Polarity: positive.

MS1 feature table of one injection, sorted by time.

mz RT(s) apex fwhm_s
443.264 168 5.5e3 4
462.255 168 5.4e3 2
215.092 168 3.9e3 74
257.979 169 8.0e3 15
590.351 169 4.5e3 3
686.008 170 5.2e3 2
459.276 170 4.4e3 3
476.305 170 3.9e4 2
481.261 170 2.1e4 2
578.353 171 1.1e4 3
600.334 171 1.1e4 3
585.810 171 6.3e3 2
498.944 171 5.6e3 2
528.268 171 3.7e3 2
257.161 171 1.1e4 3
612.336 171 4.4e3 3
257.164 171 1.2e4 3
513.612 171 6.5e3 2
722.662 172 5.9e3 3
517.970 172 5.4e3 2
722.493 172 4.9e3 3
423.225 172 4.1e3 2
718.161 172 3.6e3 3
450.924 172 3.3e3 3
510.941 172 1.3e4 2
623.816 172 6.2e3 3
493.913 172 6.1e3 3
748.839 172 5.4e3 2
619.566 172 3.9e3 3
619.712 172 3.8e3 4
523.587 172 3.5e3 2
565.603 172 1.8e4 2
898.600 172 5.1e3 3
554.264 172 4.6e3 2
765.902 172 4.1e3 2
594.614 172 3.9e3 2
619.427 172 3.4e3 3
749.000 172 9.1e3 3
642.290 172 7.9e3 3
642.146 172 6.2e3 3
436.662 172 5.8e3 2
452.249 172 5.0e3 2
643.817 172 4.3e3 2
579.592 172 3.7e3 2
642.003 172 3.5e3 3
643.562 172 3.1e3 2
393.200 173 2.4e4 2
393.452 173 2.1e4 2
523.932 173 1.5e4 2
749.170 173 1.1e4 3
898.800 173 5.7e3 3
642.576 173 5.2e3 3
623.060 173 4.5e3 3
622.813 173 3.6e3 2
785.386 173 3.5e3 2
416.227 173 3.2e3 3
643.568 173 3.2e3 3
499.597 173 1.2e4 2
520.802 173 8.4e3 3
642.432 173 7.1e3 3
899.001 173 5.1e3 3
899.200 173 3.9e3 3
546.289 173 3.8e3 2
393.951 173 3.3e3 1
642.718 173 3.1e3 3
748.888 173 6.0e3 2
512.246 173 4.2e3 3
503.887 174 3.4e3 3
520.332 175 3.7e4 2
525.286 175 1.8e4 2
257.975 175 7.6e3 4
503.304 175 3.7e3 2
462.744 175 3.1e3 2
577.301 175 6.5e3 3
239.966 176 8.8e3 10
471.259 176 9.6e3 2
471.010 176 9.0e3 2
627.673 176 5.0e3 3
282.907 176 3.3e3 24
604.312 176 9.4e3 2
471.006 176 8.2e3 3
564.318 176 4.1e3 2
231.907 177 4.8e3 18
419.719 177 3.6e3 2
282.903 177 3.2e3 5
709.842 177 1.5e4 2
400.241 177 7.4e3 3
610.844 177 3.6e3 2
599.845 177 8.0e3 3
486.215 177 5.2e3 3
614.350 178 5.7e4 4
592.615 178 9.5e3 2
574.358 178 6.1e3 5
503.762 178 6.0e3 2
630.322 178 4.3e3 5
537.802 178 3.4e3 2
575.809 178 6.4e3 3
384.209 178 5.5e3 2
576.374 178 5.3e4 2
564.358 178 3.7e4 2
569.310 178 1.5e4 3
598.357 178 7.6e3 2
761.142 179 7.0e3 2
609.117 179 6.2e3 2
609.316 179 5.0e3 2
760.892 179 4.6e3 2
608.914 179 3.5e3 3
574.803 179 3.3e3 3
425.749 179 5.1e3 3
488.304 179 4.0e3 2
609.517 179 3.4e3 2
274.965 179 3.1e3 7
425.498 179 6.5e3 2
566.994 179 6.1e3 3
652.684 179 3.7e3 2
468.717 179 3.5e3 2
459.478 180 2.5e4 3
459.229 180 2.4e4 3
611.968 180 1.2e4 3
459.980 180 5.2e3 3
468.967 180 3.3e3 2
219.150 180 9.0e3 2
134.095 180 7.7e3 1
241.130 180 7.2e3 2
553.295 180 1.3e4 2
436.752 180 7.4e3 3
237.206 181 3.2e3 3
298.045 181 4.1e4 2
318.877 181 8.7e3 2
188.918 181 6.5e3 1
88.023 181 6.5e3 2
101.951 181 5.3e3 1
539.958 181 2.5e4 2
809.431 181 8.2e3 2
552.608 181 4.6e3 3
507.775 181 4.0e3 3
496.277 182 6.1e3 2
508.026 182 3.6e3 3
608.385 182 3.6e4 3
613.340 182 1.3e4 3
783.851 182 7.3e3 3
594.824 182 6.9e3 2
532.330 183 5.6e3 2
565.271 183 4.0e3 2
282.907 183 3.6e3 2
257.975 184 7.0e3 6
747.384 184 3.3e3 3
520.266 184 9.0e3 2
393.173 184 3.8e3 3
540.040 184 1.7e4 3
539.790 184 1.2e4 3
719.382 184 5.3e3 3
701.853 184 5.0e3 2
720.047 184 4.3e3 3
702.364 184 4.0e3 2
258.215 185 6.0e4 2
515.419 185 3.4e4 2
540.543 185 3.8e3 2
481.230 185 5.8e3 3
491.939 185 3.7e3 3
592.366 185 2.3e4 3
652.412 185 3.3e4 2
556.989 185 1.3e4 3
595.315 185 1.0e4 2
657.365 185 1.0e4 2
436.253 185 1.0e4 2
542.330 185 6.2e3 2
582.321 185 4.1e3 3
834.977 185 3.6e3 3
569.641 185 3.5e3 3
409.862 185 3.2e3 2
539.299 186 6.9e3 2
803.368 187 7.7e3 2
643.096 187 7.5e3 2
642.897 187 7.1e3 2
803.619 187 7.0e3 2
643.297 187 5.4e3 2
642.696 187 4.6e3 2
803.115 187 4.0e3 2
243.206 187 2.7e4 2
726.339 187 1.0e4 2
643.500 187 3.3e3 2
497.211 187 3.1e3 3
470.761 188 4.1e4 2
489.733 188 4.6e3 2
486.198 188 4.5e3 2
326.827 188 4.2e3 3
556.347 188 1.4e4 3
596.338 188 4.2e3 2
696.436 189 2.6e4 2
701.389 189 8.0e3 2
348.722 189 4.1e3 2
273.166 189 1.5e4 2
713.421 189 3.1e3 3
217.107 189 5.9e3 3
561.309 189 4.9e3 2
742.438 189 3.1e3 2
239.088 190 2.3e4 3
904.885 190 1.9e4 2
616.243 190 1.1e4 2
260.185 190 7.6e3 3
711.028 190 7.4e3 2
923.857 190 5.9e3 2
915.872 190 4.1e3 2
567.318 190 3.7e3 3
628.891 190 3.1e3 2
182.191 190 5.3e4 2
620.385 191 7.8e3 2
740.462 191 2.3e4 2
745.417 191 7.3e3 2
370.735 191 6.6e3 2
379.247 191 4.2e3 2
464.285 191 4.0e3 2
521.806 192 4.9e3 2
578.376 192 3.6e3 2
735.069 193 1.3e4 2
503.245 193 3.8e3 2
670.656 193 3.5e3 2
430.242 193 2.1e4 2
271.114 193 4.7e3 2
784.489 194 1.9e4 2
565.802 194 1.1e4 2
392.749 194 8.4e3 2
401.263 194 7.4e3 2
789.441 194 6.5e3 2
664.405 194 6.4e3 3
403.742 194 3.5e3 2
744.410 195 6.8e3 3
734.464 195 6.6e3 2
843.406 195 5.2e3 3
843.206 195 5.1e3 2
843.607 195 4.4e3 2
843.809 195 3.3e3 3
415.290 195 1.3e4 2
339.046 195 3.2e3 2
751.464 196 1.7e4 4
773.452 196 3.1e3 4
562.357 196 1.3e4 3
584.341 196 8.2e3 3
259.203 196 1.2e4 2
900.829 196 3.8e3 2
901.028 196 3.3e3 3
828.514 196 1.7e4 2
423.275 196 1.1e4 2
414.761 196 9.8e3 2
203.063 196 7.1e3 5
833.470 196 5.6e3 2
425.752 196 5.0e3 2
282.903 196 3.6e3 3
708.438 197 5.3e3 2
590.351 198 5.8e3 3
299.110 198 1.5e4 2
718.437 198 6.1e3 3
524.324 198 4.6e3 3
560.341 198 4.6e3 3
774.404 198 4.2e3 3
315.076 198 3.2e3 3
542.330 198 5.9e3 3
579.361 198 4.7e3 2
406.652 198 3.2e3 3
872.539 199 1.6e4 2
720.448 199 3.4e3 2
445.288 199 1.7e4 2
436.774 199 8.1e3 2
447.765 199 6.3e3 2
572.340 199 5.4e3 3
877.497 199 4.5e3 2
369.145 199 3.4e3 3
185.115 200 9.1e3 2
987.475 200 6.3e3 3
987.724 200 6.2e3 3
591.645 200 3.9e3 2
608.971 200 3.7e3 2
988.224 200 3.5e3 3
857.571 200 3.2e3 5
769.152 200 8.1e3 4
769.334 200 6.9e3 3
846.068 200 5.6e3 5
576.616 201 4.5e4 3
705.224 201 8.7e3 4
845.963 201 6.6e3 3
714.648 201 5.0e3 5
650.979 201 4.1e3 2
472.276 201 4.1e3 2
846.271 201 4.0e3 5
467.301 201 2.2e4 2
916.565 201 1.3e4 2
614.330 201 9.2e3 4
558.363 201 8.5e3 5
458.790 201 8.1e3 2
469.778 201 7.4e3 2
769.426 201 5.4e3 3
705.391 201 5.0e3 5
857.466 201 4.4e3 3
714.808 201 4.0e3 3
921.521 201 3.8e3 2
556.347 201 1.4e4 4
750.743 201 1.2e4 2
788.420 201 3.9e3 3
746.524 201 3.4e3 3
732.450 201 3.4e4 3
240.150 201 1.5e4 2
118.065 201 5.7e3 3
756.460 201 4.8e3 3
651.055 201 3.3e3 2
939.853 201 3.3e3 6
734.465 202 1.8e4 2
536.280 202 6.9e3 2
540.351 202 4.8e3 3
716.457 202 3.5e3 3
846.168 202 4.8e3 5
407.259 202 3.4e3 3
796.491 202 4.1e3 2
185.022 203 7.1e3 31
257.135 203 3.5e3 2
574.358 203 3.7e4 4
489.314 203 2.8e4 2
960.591 203 1.1e4 2
491.791 203 9.5e3 2
480.800 203 8.0e3 2
965.548 203 3.6e3 2
744.410 203 3.3e3 3
596.339 203 2.7e4 2
538.336 203 4.4e3 5
674.391 204 4.5e3 2
530.318 204 3.1e3 3
834.416 204 3.5e3 2
429.275 205 4.9e3 2
840.515 205 3.3e3 2
511.327 205 3.3e4 2
513.804 205 1.0e4 2
502.814 205 7.5e3 2
203.063 206 9.7e3 3
239.966 206 9.6e3 28
586.779 206 4.6e3 3
586.528 206 3.8e3 2
781.699 206 3.4e3 3
718.435 206 2.8e4 3
736.447 206 6.8e3 2
560.341 206 4.1e3 2
583.290 206 3.4e3 3
873.941 207 9.4e3 3
595.613 207 4.2e3 2
533.341 207 3.6e4 2
535.817 207 1.2e4 3
524.826 207 7.6e3 2
451.288 207 6.6e3 3
742.396 207 3.6e3 3
165.045 207 3.3e3 32
615.903 208 9.5e3 3
615.700 208 9.0e3 3
769.622 208 5.9e3 3
760.584 208 3.3e3 11
616.298 208 3.1e3 3
615.897 208 8.3e3 3
616.100 208 6.3e3 3
615.499 208 6.0e3 3
769.373 208 5.7e3 3
769.124 208 3.6e3 2
788.425 208 3.1e3 3
555.353 208 4.1e4 2
592.367 208 2.4e4 2
557.830 208 1.3e4 2
772.443 209 5.8e4 3
473.300 209 7.1e3 2
546.841 209 6.9e3 2
732.450 209 5.5e4 3
304.248 209 9.5e3 3
414.185 210 8.7e3 3
789.414 210 8.0e3 2
577.368 210 5.0e4 2
232.927 210 8.2e3 126
568.853 210 7.4e3 3
579.844 210 1.3e4 3
331.209 210 7.5e3 4
735.438 210 3.6e3 2
756.417 211 9.0e3 3
560.341 211 8.9e3 3
495.314 211 7.5e3 2
754.435 211 4.8e3 3
98.984 211 4.3e3 3
298.045 211 3.7e4 2
198.940 211 1.2e4 37
194.154 211 8.4e3 134
100.113 211 4.6e3 1
216.950 211 3.2e3 41
718.434 211 2.0e4 2
272.933 211 9.6e3 97
740.417 211 8.4e3 2
257.979 211 6.7e3 6
590.352 211 4.2e3 3
572.340 211 4.1e3 3
90.526 211 3.9e3 116
770.422 211 3.5e3 2
167.549 211 3.3e3 30
599.379 212 4.6e4 2
748.446 212 4.3e4 2
601.856 212 1.3e4 2
556.347 212 1.1e4 3
758.424 212 6.1e3 3
